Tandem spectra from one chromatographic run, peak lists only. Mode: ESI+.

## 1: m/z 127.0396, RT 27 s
84.9598,28% 85.0410,8% 102.9689,7% 127.0376,100%

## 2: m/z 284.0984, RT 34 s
83.0863,10% 129.0938,6% 135.0039,6% 145.0510,11% 152.0590,100% 153.0402,7% 153.0586,8% 163.0279,8% 205.1530,10% 228.9860,7% 246.9598,8% 265.1157,6% 275.1576,6% 282.2794,15%

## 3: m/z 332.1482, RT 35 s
77.0376,8% 105.0321,19% 130.0518,5% 148.0273,8% 149.0322,6% 149.0609,100% 150.0586,34% 151.0191,5% 176.9854,7% 243.0305,7% 246.8994,6% 266.9695,8% 272.1257,5% 282.8276,6%

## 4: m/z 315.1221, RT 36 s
84.9618,5% 105.0340,18% 149.0606,100% 150.0628,16% 194.0188,5% 218.9969,5% 250.1905,4% 270.1091,7% 271.2151,5% 288.9164,5% 297.2481,4%

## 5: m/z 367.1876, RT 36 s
144.9932,9% 160.0762,38% 163.0392,8% 203.0510,22% 241.0458,10% 261.0589,8% 261.1348,9% 266.9667,8% 313.9782,16% 341.0351,9% 343.1678,10% 365.1022,13% 365.1373,23% 367.1849,100%

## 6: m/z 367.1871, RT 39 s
115.0542,5% 127.0886,6% 160.0758,21% 190.0142,5% 203.0544,7% 210.9645,6% 295.0108,5% 322.1275,12% 334.0368,5% 349.1756,5% 365.0576,9% 365.1040,15% 365.1378,7% 367.1852,100%

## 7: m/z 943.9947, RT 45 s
151.0421,6% 347.0809,6% 408.3593,7% 550.1936,6% 579.0079,6% 648.8564,7% 680.3129,6% 691.9203,10% 774.3152,8% 800.7428,6% 808.7578,7% 813.1512,9% 941.4825,13% 943.9910,100%

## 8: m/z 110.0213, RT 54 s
87.0044,100% 87.0509,9% 96.0114,12% 97.0301,10% 105.0151,11%

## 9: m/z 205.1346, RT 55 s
117.9149,5% 125.9881,7% 132.0809,5% 153.0126,6% 158.1287,5% 160.0793,74% 160.1526,7% 181.0441,4% 181.9499,4% 183.0081,6% 186.9556,5% 188.9747,3% 194.9409,4% 205.1365,100%

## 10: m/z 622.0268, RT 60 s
165.9380,2% 246.9313,3% 292.9137,3% 311.9509,4% 330.9633,3% 331.9571,7% 373.9642,3% 407.1490,3% 455.9931,3% 475.9811,3% 514.4176,4% 540.0170,11% 558.0047,4% 622.0313,100%

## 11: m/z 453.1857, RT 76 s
117.0496,4% 123.0506,5% 138.0381,4% 160.0748,14% 177.0557,3% 184.0772,5% 197.0610,4% 205.1265,4% 281.7084,3% 365.1313,5% 385.9805,3% 408.0339,4% 408.1397,6% 453.1866,100%

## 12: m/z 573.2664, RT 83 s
145.0298,8% 177.0549,52% 178.0598,4% 265.1543,100% 266.1582,16%

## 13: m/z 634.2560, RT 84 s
105.0141,18% 144.0423,15% 162.0498,28% 177.0566,27% 177.0907,15% 249.0575,19% 291.1092,29% 326.0200,23% 326.1459,73% 328.1424,17% 330.9690,18% 331.1015,100% 363.0538,14% 364.9233,15%

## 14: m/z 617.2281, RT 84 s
105.0182,88% 177.0607,71% 178.0616,83% 179.0631,56% 189.0381,77% 239.0314,60% 244.9333,79% 249.0648,88% 274.9191,100% 311.0834,65% 369.1288,94% 401.1307,81% 423.1805,58% 557.9719,65%

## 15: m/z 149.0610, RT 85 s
105.0337,30% 117.0333,10% 149.0615,100%

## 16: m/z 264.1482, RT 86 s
89.1054,17% 129.0723,12% 133.1043,17% 145.0275,14% 145.1043,19% 161.0965,13% 172.0919,23% 177.0569,100% 200.0784,14% 201.0565,34% 206.0734,22% 243.0863,13% 244.0492,16% 264.1519,30%

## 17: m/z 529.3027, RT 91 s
104.0693,6% 117.0409,7% 127.0400,6% 145.0329,8% 146.0327,9% 172.8174,6% 177.0560,100% 178.0589,24% 188.1049,7% 212.9934,6% 265.1220,20% 265.1569,95% 266.1601,10% 325.0631,6%

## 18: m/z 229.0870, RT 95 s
116.9848,8% 119.0804,9% 136.0757,8% 149.0633,9% 156.0277,9% 158.0707,10% 159.0453,13% 169.0762,10% 175.0392,8% 204.9662,12% 205.9502,8% 217.0344,11% 219.0100,10% 229.0851,100%

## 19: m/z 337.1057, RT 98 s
105.0294,5% 120.0825,5% 144.9905,3% 161.0600,3% 164.0483,3% 177.0527,5% 207.0734,4% 210.9651,3% 212.9395,3% 243.0135,3% 250.0535,5% 268.0448,4% 296.9436,4% 337.1042,100%

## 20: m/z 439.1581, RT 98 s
171.1015,9% 177.0669,10% 185.0469,11% 227.0980,8% 251.1447,9% 346.0536,10% 390.0888,8% 396.0808,9% 396.9371,10% 398.0732,9% 414.0572,9% 415.0073,8% 437.1757,8% 439.1582,100%

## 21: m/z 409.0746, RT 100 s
104.0704,3% 145.0295,18% 146.0314,5% 162.0264,4% 177.0576,22% 178.0589,5% 199.0361,15% 215.0171,6% 228.2570,3% 231.0515,5% 233.0249,28% 249.0803,3% 270.0529,3% 409.0736,100%

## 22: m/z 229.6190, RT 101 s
86.0967,100% 87.1002,16% 91.0511,8% 118.0642,18% 120.0804,22% 124.0167,7% 136.0801,17% 163.9381,7% 164.0728,18% 165.0553,23% 175.0407,12% 181.9522,6% 182.0813,95% 207.1170,12%

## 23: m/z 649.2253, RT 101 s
151.0367,14% 177.0613,11% 245.0416,17% 265.0844,13% 291.0633,12% 323.0943,22% 337.1069,28% 338.1116,11% 351.0824,46% 352.0890,14% 369.1007,20% 439.1893,21% 440.1886,24% 649.2233,100%

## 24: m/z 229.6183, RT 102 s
86.0962,84% 113.0632,21% 128.0594,17% 131.0519,45% 135.9426,19% 136.0776,18% 153.0600,22% 164.0729,29% 175.0417,100% 181.9497,46% 181.9893,21% 182.0775,44% 204.9732,34% 216.0672,19%

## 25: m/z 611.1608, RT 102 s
140.0625,19% 167.0550,17% 209.0843,19% 299.0845,16% 323.0716,14% 341.0645,33% 345.0019,17% 353.0612,18% 377.0635,15% 395.0853,15% 438.9719,15% 473.1088,30% 515.1139,16% 611.1544,100%

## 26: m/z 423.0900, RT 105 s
93.9558,14% 136.0515,11% 147.0450,38% 177.0305,18% 177.0512,26% 185.1693,11% 199.0409,12% 237.0642,11% 244.1095,12% 247.0436,43% 291.0799,11% 307.1763,87% 308.1788,20% 423.0880,100%

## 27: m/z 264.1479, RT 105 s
98.0604,17% 115.0893,23% 145.0149,12% 145.0313,10% 177.0555,100% 187.0597,12% 207.1161,11% 207.1496,13% 208.0944,15% 218.0318,12% 218.9689,13% 223.0840,16% 245.0446,15% 264.1486,21%

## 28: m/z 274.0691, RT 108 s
86.0972,10% 142.9542,8% 157.0311,9% 178.0498,11% 194.9949,12% 213.0098,11% 230.0763,15% 234.9535,8% 234.9982,12% 235.1390,15% 241.0878,16% 249.1144,15% 258.0685,9% 274.0725,100%

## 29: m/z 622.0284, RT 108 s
129.0537,3% 175.9875,4% 269.9233,4% 274.9323,4% 303.1344,5% 352.9426,5% 394.1808,4% 433.9550,4% 534.1405,4% 540.0023,7% 558.0283,4% 619.1642,13% 620.2043,7% 622.0334,100%

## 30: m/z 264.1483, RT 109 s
98.0625,13% 145.0309,15% 155.0468,10% 160.0376,9% 161.0942,11% 162.0693,8% 175.0403,8% 177.0553,20% 196.0716,9% 235.0816,13% 243.0732,18% 256.0690,14% 256.1396,24% 264.1513,100%

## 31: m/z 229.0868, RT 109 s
115.0576,8% 135.9468,15% 146.9631,15% 149.0573,13% 163.9461,9% 175.0398,19% 183.0839,13% 186.0712,8% 187.0368,11% 189.0502,10% 210.1701,8% 213.0595,13% 218.0151,9% 229.0848,100%

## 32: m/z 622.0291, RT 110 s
207.0587,7% 264.1545,5% 282.0674,5% 305.1256,5% 309.9490,8% 311.0535,5% 331.0975,12% 404.1848,6% 457.9893,5% 484.1691,7% 540.0046,11% 619.1643,49% 620.1586,18% 622.0316,100%

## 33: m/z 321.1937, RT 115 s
117.0358,9% 128.1180,15% 129.1139,6% 145.0313,13% 177.0537,92% 178.0597,8% 190.0887,11% 194.0278,6% 219.0237,7% 247.1510,13% 248.1288,16% 299.1022,6% 307.0757,7% 321.1905,100%

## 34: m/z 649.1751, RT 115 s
86.0337,10% 161.0583,9% 177.0558,12% 236.0885,10% 337.1079,38% 351.0896,15% 486.9702,9% 513.6182,10% 527.1329,12% 557.1290,10% 584.1269,13% 629.1584,13% 647.1553,93% 649.1729,100%

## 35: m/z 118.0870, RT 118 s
96.9954,9% 102.0137,8% 118.0887,100%

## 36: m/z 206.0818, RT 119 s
120.0817,100% 128.0504,7% 146.0611,35% 188.0710,24% 206.0795,57%

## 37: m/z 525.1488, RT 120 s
167.0714,6% 191.0710,4% 192.0810,5% 201.0564,4% 206.0815,5% 209.0818,17% 219.0649,10% 220.0662,4% 230.0787,9% 249.0778,10% 252.0873,5% 274.0692,100% 275.0723,15% 373.1277,5%

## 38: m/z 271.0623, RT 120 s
120.0819,100% 146.0625,13% 166.0868,18% 188.0704,14% 189.0750,14% 202.0867,21% 206.0822,83% 207.0891,25% 220.0682,22% 228.0590,25% 240.0588,20% 252.0878,44% 253.0919,26% 271.0644,20%

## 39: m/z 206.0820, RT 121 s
93.9599,6% 103.0521,17% 119.0910,8% 120.0825,94% 121.0882,14% 128.0479,10% 146.0595,6% 147.0562,25% 175.0433,13% 188.0737,31% 191.0315,10% 201.0071,12% 206.0851,100%

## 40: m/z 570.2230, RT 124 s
86.0963,6% 137.0631,8% 145.0305,17% 176.0529,8% 177.0560,100% 178.0550,18% 179.0668,5% 207.0648,9% 209.0857,14% 319.1206,8% 355.1169,7% 373.1265,58% 489.1047,6% 535.1747,7%

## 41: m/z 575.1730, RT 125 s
131.0551,9% 138.0965,7% 149.0593,7% 167.0702,11% 177.0554,8% 266.0152,8% 277.1526,9% 301.1483,7% 334.0701,8% 428.8684,10% 461.0109,8% 538.0746,9% 572.1687,13% 575.1729,100%

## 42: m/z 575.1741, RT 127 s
147.0445,5% 163.0387,7% 166.0795,5% 167.0816,7% 175.1207,5% 177.0521,8% 179.0678,9% 233.0788,5% 283.1796,5% 398.7804,5% 429.0615,5% 572.2656,5% 573.1806,10% 575.1729,100%

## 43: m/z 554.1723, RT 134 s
121.0653,5% 149.0596,8% 167.0756,4% 177.0553,10% 195.0650,5% 209.0819,100% 210.0848,11% 223.0600,14% 551.2009,7%

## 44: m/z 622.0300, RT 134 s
175.0377,10% 177.0580,7% 207.0652,13% 208.0719,8% 229.9310,7% 243.9331,6% 246.9243,7% 248.9116,7% 393.9801,9% 415.9696,6% 475.9855,7% 478.0096,11% 539.9980,8% 622.0281,100%

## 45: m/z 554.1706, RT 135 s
133.0668,30% 149.0567,37% 161.0608,33% 162.0665,17% 167.0720,16% 177.0555,69% 181.0873,16% 191.0684,39% 192.0754,13% 193.0882,53% 209.0810,100% 223.0532,21% 551.1248,13% 551.1669,17%

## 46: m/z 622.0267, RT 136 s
161.0560,7% 175.0385,9% 207.0637,7% 288.9358,8% 294.0838,7% 325.1050,9% 355.1206,8% 356.1232,6% 413.9774,7% 475.9974,13% 507.1642,7% 540.0244,7% 619.1601,6% 622.0329,100%

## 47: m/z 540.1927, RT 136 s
127.0267,18% 153.0904,27% 177.0563,32% 181.0478,21% 181.0886,32% 193.0906,19% 207.0651,27% 209.0825,100% 210.0776,49% 217.0890,20% 230.0979,18% 356.1463,18% 498.4931,19% 507.4997,35%

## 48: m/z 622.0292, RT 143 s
177.0565,19% 207.0723,10% 245.9377,5% 290.9308,5% 313.0707,8% 325.0840,6% 343.0822,12% 355.1100,6% 415.9730,5% 475.9933,8% 540.0052,8% 619.1456,5% 619.2216,10% 622.0286,100%

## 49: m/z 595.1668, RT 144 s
145.0303,14% 175.0410,10% 177.0551,30% 207.0651,72% 273.0745,10% 287.0549,100% 313.0722,28% 343.0829,37% 367.0832,27% 449.1068,31% 450.1107,10% 463.1243,68% 464.1250,17% 595.1725,79%

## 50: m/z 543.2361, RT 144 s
94.8614,7% 137.0636,10% 145.0255,8% 160.0757,14% 175.0747,10% 177.0557,30% 208.0648,7% 247.1350,6% 264.0984,6% 267.7917,9% 336.1229,10% 498.4919,13% 541.2328,9% 543.2356,100%

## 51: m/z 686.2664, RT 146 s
133.0282,19% 167.0697,19% 175.0393,35% 177.0557,44% 207.0685,17% 227.0977,21% 249.1125,100% 250.1146,36% 251.1313,35% 267.1241,50% 325.1068,91% 326.1087,24% 487.1542,23% 647.2306,17%

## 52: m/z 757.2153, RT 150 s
147.0453,7% 175.0411,28% 207.0657,100% 208.0684,8% 338.0800,5% 351.1049,7% 369.1223,23% 381.0981,4%

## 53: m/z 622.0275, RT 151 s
175.0393,8% 177.0538,18% 201.0508,9% 219.0922,7% 245.9297,9% 280.1555,6% 325.1074,10% 355.1165,15% 393.9799,8% 428.1483,8% 477.9982,7% 540.0067,10% 619.1693,7% 622.0284,100%

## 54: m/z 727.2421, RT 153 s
85.0301,11% 129.0588,17% 147.0649,40% 177.0564,17% 195.0253,10% 207.0674,18% 273.0747,100% 274.0778,11% 285.0813,16% 315.0864,28% 419.1318,15% 420.1339,10% 435.1278,18% 581.1885,23%

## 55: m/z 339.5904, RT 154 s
85.0294,24% 153.0200,50% 161.0241,17% 177.0579,10% 187.0483,14% 205.0168,19% 210.9764,11% 215.0198,11% 219.0211,23% 237.0307,43% 244.0684,15% 273.0697,100% 286.9817,12% 328.0834,54%

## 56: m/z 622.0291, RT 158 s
167.0695,13% 177.0544,5% 187.0744,6% 202.2133,5% 301.0664,7% 341.1363,8% 351.9521,6% 353.1412,13% 367.1182,8% 371.1171,6% 413.9702,6% 540.0070,10% 620.2188,8% 622.0286,100%

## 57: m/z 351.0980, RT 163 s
129.0576,37% 147.0461,23% 153.0182,20% 203.0156,18% 219.0196,23% 273.0786,63% 310.0721,100% 319.0779,67% 323.0584,20% 328.0798,71% 329.0339,41% 340.0903,20% 341.0734,31% 347.0416,48%

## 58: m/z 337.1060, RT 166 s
132.9800,8% 162.0542,9% 173.0367,13% 177.0455,9% 182.0190,11% 213.0633,9% 234.9851,8% 271.0538,13% 276.0151,9% 286.9979,8% 305.0738,12% 306.0617,9% 309.0698,15% 337.1048,100%

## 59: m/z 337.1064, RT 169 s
116.9833,4% 129.0522,4% 147.0458,4% 177.0550,15% 185.0059,4% 190.0931,4% 192.9808,4% 217.0845,4% 222.0967,4% 234.0749,6% 257.0100,4% 263.0762,4% 289.0688,5% 337.1038,100%

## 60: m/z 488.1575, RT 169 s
137.0604,30% 149.0596,11% 175.0401,16% 177.0553,100% 207.0661,57% 208.0699,10% 213.0556,13% 245.0624,10% 290.0627,11% 305.0810,32% 325.1085,24% 337.1102,45% 355.1205,40% 369.1234,15%

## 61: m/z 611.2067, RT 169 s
85.0184,6% 137.0604,16% 163.0788,6% 177.0544,20% 207.0649,11% 258.0534,6% 286.0520,7% 301.0723,100% 302.0751,14% 303.0846,22% 327.1586,13% 345.1767,7% 463.1265,30% 609.1813,19%

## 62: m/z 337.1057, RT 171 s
138.0661,9% 147.0467,6% 151.0804,9% 163.0521,6% 176.0793,6% 177.0598,6% 205.1067,6% 207.0621,10% 208.0139,7% 234.0686,7% 264.0851,6% 305.0846,13% 309.1273,6% 337.1063,100%

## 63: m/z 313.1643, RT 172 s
105.0333,12% 114.9602,12% 121.1030,14% 135.1191,18% 149.0609,100% 150.0650,16% 151.0419,35% 158.0092,12% 163.1507,20% 164.9942,12% 191.1429,42% 209.1610,30% 231.0957,24% 295.0861,15%

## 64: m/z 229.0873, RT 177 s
118.9433,9% 131.0528,6% 146.0318,12% 146.9665,7% 163.9396,6% 175.0391,10% 181.9515,8% 184.0739,9% 186.9612,6% 187.0404,15% 213.1235,9% 214.0548,7% 218.9763,13% 229.0860,100%

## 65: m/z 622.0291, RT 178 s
207.0656,8% 273.0854,4% 317.0665,42% 319.0729,5% 325.1082,5% 329.9548,5% 331.9590,7% 337.1140,6% 355.1250,4% 413.9808,4% 433.9904,4% 539.9984,4% 572.5434,4% 622.0303,100%

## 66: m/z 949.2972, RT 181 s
175.0387,14% 207.0655,100% 208.0692,8% 273.0715,5% 351.1072,7% 353.1206,5% 369.1212,12% 370.1266,6% 641.1859,8%

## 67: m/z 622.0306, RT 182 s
145.0498,6% 201.0633,5% 207.0667,8% 208.9670,5% 246.9224,6% 247.9305,5% 317.0672,23% 318.0693,5% 393.9763,5% 479.9973,8% 540.0132,11% 590.2276,5% 593.1912,7% 622.0349,100%

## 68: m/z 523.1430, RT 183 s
147.0439,6% 175.0376,12% 179.0714,5% 207.0651,100% 208.0689,8% 273.0750,5% 351.1106,6% 369.1187,10% 370.1307,5% 507.5009,5%

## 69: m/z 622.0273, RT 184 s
149.0611,4% 207.0698,11% 212.9227,4% 230.0800,6% 243.9390,7% 245.9290,5% 317.0728,8% 331.9550,4% 337.1136,5% 355.1213,6% 477.9901,4% 540.0067,11% 575.1669,5% 622.0305,100%

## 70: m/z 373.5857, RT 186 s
147.0470,10% 147.0682,7% 153.0197,38% 189.0076,6% 203.0270,7% 213.0114,6% 221.0350,9% 237.0276,12% 263.0280,6% 273.0764,100% 274.0819,24% 329.0453,8% 347.0498,10% 365.0750,11%

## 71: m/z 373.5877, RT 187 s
85.0310,7% 140.9861,7% 153.0182,45% 154.0224,6% 177.0500,9% 201.0093,6% 236.8170,6% 243.0138,6% 273.0773,100% 274.0811,7% 299.0469,10% 319.0899,7% 329.0307,9% 365.0684,15%

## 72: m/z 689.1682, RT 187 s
177.0566,6% 179.0726,6% 201.0551,8% 205.0485,8% 207.0660,9% 273.0721,6% 295.0591,34% 347.0533,7% 355.1147,10% 417.1007,7% 471.1584,19% 563.1716,7% 645.1829,7% 689.1677,100%

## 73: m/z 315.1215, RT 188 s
95.0470,11% 98.9778,8% 105.0339,20% 112.0481,6% 138.0229,8% 149.0594,100% 150.0630,6% 163.0778,9% 168.1123,6% 179.0307,9% 214.0622,6% 235.0654,6% 265.0870,6% 313.1819,6%

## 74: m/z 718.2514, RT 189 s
137.0595,15% 151.0406,39% 163.0734,10% 167.0783,11% 177.0571,14% 181.0471,11% 181.0890,8% 191.0719,48% 192.0761,9% 209.0826,100% 210.0851,23% 263.0939,13% 387.1473,71% 388.1485,20%

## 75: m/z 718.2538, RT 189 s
131.0498,5% 137.0618,8% 149.0632,6% 151.0390,21% 177.0552,9% 181.0509,6% 191.0711,26% 209.0816,100% 210.0857,6% 263.0891,5% 355.1194,10% 387.1459,86% 388.1462,18% 417.1527,5%

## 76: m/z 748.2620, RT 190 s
137.0609,12% 163.0745,10% 167.0737,26% 177.0531,12% 181.0506,39% 191.0708,49% 193.0895,11% 209.0814,100% 210.0847,25% 223.0435,14% 263.0886,14% 385.1338,11% 417.1577,62% 418.1548,18%

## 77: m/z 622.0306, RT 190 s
137.0603,6% 177.0557,19% 207.0677,13% 250.0645,6% 267.0638,6% 293.0838,8% 307.0912,8% 317.0581,7% 325.0793,8% 325.1033,9% 331.2055,5% 351.9725,7% 539.9979,6% 622.0289,100%

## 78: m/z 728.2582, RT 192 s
153.0559,53% 201.0574,12% 293.0820,23% 322.0836,12% 323.0923,13% 353.1059,58% 354.1066,13% 390.1178,11% 468.1294,45% 469.1366,14% 500.1533,57% 501.1594,13% 530.1664,100% 531.1694,34%

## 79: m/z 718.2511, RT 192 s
131.0482,14% 137.0631,23% 151.0408,41% 163.0713,14% 177.0562,17% 181.0530,18% 191.0709,46% 201.0567,16% 207.0650,23% 209.0828,84% 210.0795,16% 355.1157,19% 385.1288,16% 387.1414,100%

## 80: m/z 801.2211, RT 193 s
147.0441,16% 175.0398,37% 177.0561,65% 192.0749,17% 207.0694,100% 325.0695,16% 325.1084,34% 337.0709,20% 349.0736,15% 355.0834,15% 355.1136,18% 371.1203,15% 457.1098,19% 801.2137,61%

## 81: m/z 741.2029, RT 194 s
137.0605,8% 175.0387,7% 177.0562,34% 201.0565,32% 290.0586,8% 305.0828,21% 306.0855,14% 325.1077,15% 337.1072,78% 338.1118,17% 355.1186,100% 356.1206,19% 425.1214,7% 739.1855,8%

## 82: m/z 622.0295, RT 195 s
129.0564,8% 147.0421,6% 177.0565,10% 191.0628,7% 206.9717,5% 207.0677,13% 208.0676,5% 211.1049,6% 317.1037,19% 355.1157,6% 369.1184,6% 475.9940,8% 540.0100,5% 622.0326,100%

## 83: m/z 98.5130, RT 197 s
75.4978,12% 87.0073,40% 96.0089,11% 98.5138,100%

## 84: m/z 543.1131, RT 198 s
137.0615,18% 147.0387,22% 175.0412,44% 207.0667,33% 233.0747,17% 288.8835,17% 292.0742,19% 337.0544,53% 386.4744,18% 467.1258,24% 507.5012,49% 516.5058,19% 541.1411,21% 543.1075,100%

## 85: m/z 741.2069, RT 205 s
137.0602,31% 170.9180,13% 177.0563,40% 201.0534,46% 207.0649,30% 290.0587,14% 305.0813,36% 322.0836,14% 325.1136,17% 337.1056,100% 338.1133,27% 355.1172,88% 356.1248,20% 739.2111,38%

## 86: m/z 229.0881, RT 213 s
117.0724,13% 143.0500,9% 144.0613,11% 153.9510,9% 155.0623,13% 159.0506,16% 167.1362,9% 175.0407,45% 176.0517,11% 176.9717,9% 195.1390,9% 199.0423,9% 199.9331,10% 229.0885,100%

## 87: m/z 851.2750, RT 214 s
151.0395,47% 167.0679,46% 207.0652,32% 211.0941,43% 287.0914,62% 305.1132,27% 325.1070,72% 335.0934,29% 353.1008,86% 354.1045,31% 355.1224,35% 365.0987,35% 385.1314,100% 849.3020,27%

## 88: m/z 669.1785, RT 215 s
137.0599,27% 162.0691,18% 201.0573,40% 262.0680,11% 277.0883,12% 290.0588,27% 291.0612,14% 305.0810,32% 308.1007,18% 325.1098,49% 337.1080,100% 338.1095,27% 355.1175,88% 361.0928,33%

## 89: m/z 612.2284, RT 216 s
136.0484,5% 147.0648,7% 153.0204,20% 161.0614,6% 167.0683,10% 207.0642,5% 209.0878,7% 287.0914,100% 288.0937,20% 289.0971,5% 320.0711,6% 433.1440,5% 595.2007,12% 609.2092,5%

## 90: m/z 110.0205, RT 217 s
87.0047,100% 96.0112,61% 97.0103,12% 98.0184,13% 99.0156,13% 99.9273,11% 104.0369,12% 105.0138,10%

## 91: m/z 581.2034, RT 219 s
137.0616,23% 153.0549,100% 167.0727,17% 237.0891,18% 295.0986,18% 296.0615,24% 311.0950,20% 325.0748,18% 339.0889,63% 340.0853,16% 371.1125,94% 372.1106,19% 383.1068,20% 401.1283,58%

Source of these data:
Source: Citrus sinensis
Mass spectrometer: maXis 4G
Preparation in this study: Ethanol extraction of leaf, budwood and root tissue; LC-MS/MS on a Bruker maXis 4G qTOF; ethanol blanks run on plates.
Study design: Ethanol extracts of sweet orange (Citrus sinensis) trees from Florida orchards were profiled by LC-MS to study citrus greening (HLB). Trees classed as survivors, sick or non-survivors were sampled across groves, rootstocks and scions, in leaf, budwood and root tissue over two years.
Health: Non-Survivor
Extract: ethanol
Disease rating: 1
Setting: orchard grove
Material: Budwood
Strain: Ruby Red scion
Genotype: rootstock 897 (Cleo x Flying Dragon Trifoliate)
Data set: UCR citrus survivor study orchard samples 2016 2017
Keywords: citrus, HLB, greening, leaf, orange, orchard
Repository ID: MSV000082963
